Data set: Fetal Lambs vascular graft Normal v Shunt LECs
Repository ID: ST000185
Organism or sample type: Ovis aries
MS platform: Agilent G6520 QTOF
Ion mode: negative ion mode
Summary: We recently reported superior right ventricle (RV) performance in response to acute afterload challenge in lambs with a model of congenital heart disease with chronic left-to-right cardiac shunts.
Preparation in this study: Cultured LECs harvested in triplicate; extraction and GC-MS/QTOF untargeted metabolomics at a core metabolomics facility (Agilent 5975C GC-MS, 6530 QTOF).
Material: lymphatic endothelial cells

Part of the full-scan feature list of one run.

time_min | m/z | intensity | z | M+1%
14.11 | 129.100 | 1.6e3 | - | -
14.11 | 188.950 | 1.3e3 | - | -
14.11 | 256.250 | 1.1e3 | - | -
14.11 | 135.979 | 7.8e2 | - | -
14.16 | 115.049 | 4.4e2 | - | -
14.19 | 59.023 | 5.1e2 | - | -
14.21 | 233.938 | 8.1e2 | - | -
14.21 | 117.008 | 4.4e2 | - | -
14.22 | 119.036 | 9.2e2 | - | -
14.27 | 121.037 | 1.0e3 | - | -
14.27 | 156.957 | 9.1e2 | - | -
14.27 | 185.163 | 6.7e2 | - | -
14.29 | 258.935 | 9.6e2 | - | -
14.29 | 272.900 | 5.8e2 | - | -
14.31 | 354.873 | 4.4e2 | - | -
14.31 | 159.025 | 4.4e2 | - | -
14.32 | 253.033 | 4.3e2 | - | -
14.34 | 171.149 | 1.9e3 | - | -
14.34 | 143.117 | 1.7e3 | - | -
14.34 | 173.969 | 1.6e3 | - | -
14.34 | 129.101 | 1.3e3 | - | -
14.34 | 293.909 | 6.6e2 | - | -
14.34 | 129.063 | 6.2e2 | - | -
14.34 | 198.966 | 5.1e2 | - | -
14.34 | 306.092 | 4.7e2 | - | -
14.36 | 227.214 | 1.0e3 | - | -
14.36 | 115.083 | 9.5e2 | - | -
14.36 | 201.036 | 6.5e2 | - | -
14.49 | 283.280 | 2.1e3 | - | -
14.49 | 122.976 | 1.4e3 | - | -
14.49 | 540.076 | 1.0e3 | - | -
14.49 | 158.136 | 7.6e2 | - | -
14.52 | 433.316 | 1.3e3 | 1 | 29
14.52 | 234.936 | 6.8e2 | - | -
14.52 | 138.028 | 5.6e2 | - | -
14.52 | 152.046 | 4.5e2 | - | -
14.54 | 292.906 | 2.2e3 | - | -
14.54 | 121.037 | 1.3e3 | - | -
14.54 | 188.949 | 7.8e2 | - | -
14.54 | 198.966 | 5.4e2 | - | -
14.54 | 195.917 | 4.3e2 | - | -
14.56 | 136.945 | 2.3e3 | - | -
14.56 | 256.249 | 1.0e3 | - | -
14.57 | 115.084 | 1.2e3 | - | -
14.57 | 199.179 | 8.6e2 | - | -
14.59 | 59.019 | 8.3e2 | - | -
14.59 | 138.948 | 7.9e2 | - | -
14.59 | 116.079 | 7.5e2 | - | -
14.59 | 185.163 | 5.8e2 | - | -
14.77 | 115.084 | 9.8e2 | - | -
14.77 | 198.966 | 5.4e2 | - | -
14.77 | 59.019 | 5.0e2 | - | -
14.77 | 380.990 | 4.1e2 | - | -
14.79 | 119.035 | 7.5e2 | - | -
14.81 | 284.280 | 6.0e2 | - | -
14.81 | 204.926 | 4.7e2 | - | -
14.86 | 581.394 | 7.2e2 | - | -
14.86 | 159.024 | 6.1e2 | - | -
14.86 | 352.874 | 5.8e2 | - | -
14.86 | 176.982 | 5.4e2 | - | -
14.86 | 208.943 | 4.5e2 | - | -
14.87 | 155.957 | 1.3e3 | - | -
14.87 | 286.927 | 7.6e2 | - | -
14.87 | 293.907 | 6.1e2 | - | -
14.87 | 434.315 | 4.9e2 | - | -
14.89 | 272.897 | 1.4e3 | - | -
14.89 | 234.935 | 1.1e3 | - | -
14.89 | 138.948 | 7.1e2 | - | -
14.89 | 138.028 | 5.9e2 | - | -
14.89 | 386.834 | 5.5e2 | - | -
14.96 | 433.317 | 1.5e3 | - | -
14.96 | 274.896 | 6.6e2 | - | -
14.96 | 294.904 | 6.2e2 | - | -
14.96 | 117.008 | 5.6e2 | - | -
14.96 | 416.285 | 5.5e2 | - | -
14.97 | 158.135 | 8.8e2 | - | -
14.99 | 370.885 | 6.0e2 | - | -
14.99 | 336.915 | 5.8e2 | - | -
15.01 | 540.076 | 6.5e2 | - | -
15.02 | 116.962 | 9.3e2 | - | -
15.02 | 144.075 | 4.1e2 | - | -
15.07 | 288.924 | 6.0e2 | - | -
15.07 | 134.971 | 4.6e2 | - | -
15.09 | 115.084 | 1.1e3 | - | -
15.09 | 241.231 | 7.2e2 | - | -
15.09 | 159.022 | 5.5e2 | - | -
15.11 | 119.026 | 7.0e2 | - | -
15.11 | 293.907 | 6.5e2 | - | -
15.11 | 59.019 | 5.5e2 | - | -
15.11 | 188.950 | 5.0e2 | - | -
15.12 | 173.968 | 1.7e3 | - | -
15.12 | 258.935 | 1.4e3 | - | -
15.12 | 156.955 | 1.2e3 | - | -
15.12 | 138.949 | 7.8e2 | - | -
15.12 | 284.282 | 6.8e2 | - | -
15.12 | 328.075 | 6.6e2 | - | -
15.14 | 416.289 | 6.5e2 | - | -
15.14 | 294.904 | 6.2e2 | - | -
15.16 | 286.929 | 1.1e3 | - | -
15.16 | 155.956 | 1.1e3 | - | -
